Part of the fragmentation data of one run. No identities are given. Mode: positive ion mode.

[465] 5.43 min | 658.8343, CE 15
>70%: 658.831
30-70%: 129.066 129.102 140.037 240.131 252.140 563.210 581.037 581.214 610.300 621.313 641.320 643.021 644.769
10-30%: 147.077 529.099 564.210 639.487

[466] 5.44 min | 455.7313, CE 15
>70%: 120.080 129.103 130.048 159.089 171.113 243.086 380.189
30-70%: 110.071 130.062 142.106 153.101 155.081 187.108 197.100 243.093 319.087 320.214 359.131

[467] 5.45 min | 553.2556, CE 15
>70%: 167.082 370.163 390.250 465.978 534.521 549.039
30-70%: 122.028 129.103 257.080 268.128 313.187 397.865 411.239 435.686 439.187 457.858 505.221 539.266

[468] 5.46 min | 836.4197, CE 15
>70%: 836.421
10-30%: 501.245 589.969 700.079 733.268 764.823 766.565 771.789 776.340 776.992 788.377 809.794 816.781 824.650 830.386 830.410 830.816 833.861

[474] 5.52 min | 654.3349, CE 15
>70%: 654.334
30-70%: 129.102 185.093 613.073
10-30%: 110.071 133.062 251.110 258.123 491.272 502.129 519.092 551.877 579.253 590.253 610.374 610.950 636.452 641.616

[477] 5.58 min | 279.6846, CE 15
>70%: 201.046
10-30%: 173.051 202.048
<10%: 113.952 120.080 122.097 126.093 128.065 129.070 154.077 165.047 171.036 183.035 183.039 198.932 206.148 220.882 235.145

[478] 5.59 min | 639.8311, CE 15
>70%: 226.079 617.580 620.759
30-70%: 129.098 136.062 169.063 293.157 412.148 473.454 474.243 543.490 595.807 601.913 621.796 623.546 624.883 634.977 636.667

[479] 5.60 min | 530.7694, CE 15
>70%: 129.102
10-30%: 110.068 136.082 141.104 154.099 191.082 195.075 240.137 255.113 256.131 342.934 371.135 405.069 428.243 476.253 519.898 522.233 525.725

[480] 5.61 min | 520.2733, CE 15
>70%: 136.063
30-70%: 314.036 460.259 475.131
10-30%: 110.071 129.104 155.083 156.043 201.057 213.087 304.065 304.080 328.177 353.657 410.189 480.252 499.989 509.229

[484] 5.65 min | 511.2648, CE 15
>70%: 511.263
30-70%: 112.086 113.038 120.082 195.074 226.119 241.128 296.088 388.259 434.228 500.258 501.243 507.262
10-30%: 115.087 166.098 222.132 355.173 508.995

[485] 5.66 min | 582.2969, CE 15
>70%: 518.773 519.277
30-70%: 284.160 518.788 519.776 575.263
10-30%: 261.129 404.898 415.223 422.164 533.008 540.617 544.608 560.281 561.237 577.813 580.244 582.292

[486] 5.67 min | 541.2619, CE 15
>70%: 541.260
30-70%: 129.102
10-30%: 102.053 115.088 130.052 141.104 185.092 341.176 370.178 386.015 420.266 423.167 454.235 484.741 499.264 524.201 532.743 533.260

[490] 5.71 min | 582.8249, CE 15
>70%: 542.775
30-70%: 110.071 120.081 129.105 200.102 339.184 375.751 399.703 399.785 401.183 448.261 506.202 539.890 555.492 560.735 567.317 577.290 581.302

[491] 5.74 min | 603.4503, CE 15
>70%: 110.069 126.079 129.103 264.035 383.142 567.544 584.235
30-70%: 413.105 471.237 484.190 510.700 528.011 528.151 562.238 584.547 587.320 593.722 597.974

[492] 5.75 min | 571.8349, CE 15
>70%: 110.070 549.741
30-70%: 136.061 136.077 250.296 416.166 476.901 487.271 492.706 528.245 535.284 536.544 549.131 549.751 563.282 563.394 563.758 564.795

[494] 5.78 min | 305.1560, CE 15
>70%: 305.155
<10%: 116.015 129.103 133.066 137.029 155.066 161.032 169.833 176.894 181.977 184.926 200.118 205.065 216.045 227.886 263.158 270.817 294.890

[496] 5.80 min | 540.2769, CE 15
>70%: 129.105 169.098 199.068 233.088 255.140 279.149 304.142 347.173 355.155 501.782 502.751 519.783
30-70%: 112.087 136.079 168.111 226.154 362.123 511.383

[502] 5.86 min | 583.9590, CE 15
>70%: 202.110 486.658
30-70%: 104.054 110.072 145.050 163.089 183.076 184.169 198.088 202.103 338.182 375.175 377.180 415.123 421.216 462.745 485.790 536.258

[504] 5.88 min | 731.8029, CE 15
>70%: 371.055 442.225 542.562 607.248 652.226 672.185 682.288 709.833 711.409 716.517
30-70%: 265.131 407.086 572.321 577.944 678.664 696.319 712.351 721.585

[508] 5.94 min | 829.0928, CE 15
>70%: 483.062
30-70%: 829.090
<10%: 129.102 167.082 195.111 222.123 226.971 381.116 465.044 484.057 484.066 585.313 585.812 785.398 823.084 823.427 823.739 826.035

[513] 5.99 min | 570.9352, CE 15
>70%: 110.071
30-70%: 129.104 413.179 472.232 558.229 565.605 570.932
10-30%: 176.116 201.066 264.132 392.355 474.242 477.719 513.036 515.751 535.914 549.742 564.288

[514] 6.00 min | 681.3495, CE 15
>70%: 617.001 675.685 681.344
30-70%: 227.102 244.093 482.751 514.758 543.614 544.159 574.272 625.251 626.673 638.665 646.344 660.905 667.670 672.806 676.684

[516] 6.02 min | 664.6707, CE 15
>70%: 221.053 293.095 497.769 601.548 647.212
30-70%: 129.103 442.340 446.199 492.658 550.577 551.746 565.285 597.697 611.852 641.807 643.592 647.938 651.215

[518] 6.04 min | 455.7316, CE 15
>70%: 455.736
30-70%: 147.114 165.045 321.151 332.684 366.174
10-30%: 120.044 129.103 130.088 172.087 185.094 222.022 250.119 256.126 279.143 296.876 358.775 449.213

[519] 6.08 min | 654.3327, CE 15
>70%: 129.102 654.336
30-70%: 649.363
10-30%: 183.125 238.119 240.100 279.107 287.988 363.063 480.230 534.268 568.947 614.844 614.986 622.345 636.386 638.355 652.378

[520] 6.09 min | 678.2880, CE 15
>70%: 147.093
10-30%: 143.081 359.096 456.730 457.225 461.230 635.767 636.273 649.277 676.638 678.290
<10%: 148.092 285.189 609.683 631.036 641.667 652.285 664.321

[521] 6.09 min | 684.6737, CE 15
>70%: 129.103 626.341 646.347
30-70%: 175.117 201.066 208.108 228.103 365.218 562.923 586.324 607.334 624.842 626.659 642.293 646.026 646.331 679.307 684.680

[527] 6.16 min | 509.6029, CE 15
>70%: 110.071 129.103 136.061
30-70%: 120.081 195.117 197.105 339.013 347.177 376.977 377.977 405.718 416.914 439.778 470.003 483.994 484.767 494.243 496.252

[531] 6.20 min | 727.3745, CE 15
>70%: 655.349
30-70%: 169.098 655.681 656.022 727.379
10-30%: 141.102 429.937 607.003 620.658 626.338 643.257 656.009 657.032 719.339 721.357 721.507 721.674 725.688

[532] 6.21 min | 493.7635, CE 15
>70%: 129.102 136.063
30-70%: 110.070 281.035 323.043 477.048
10-30%: 120.080 130.088 137.066 141.103 176.119 186.125 199.106 254.133 323.051 379.004 383.226 459.040

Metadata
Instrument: Waters SYNAPT G2-S
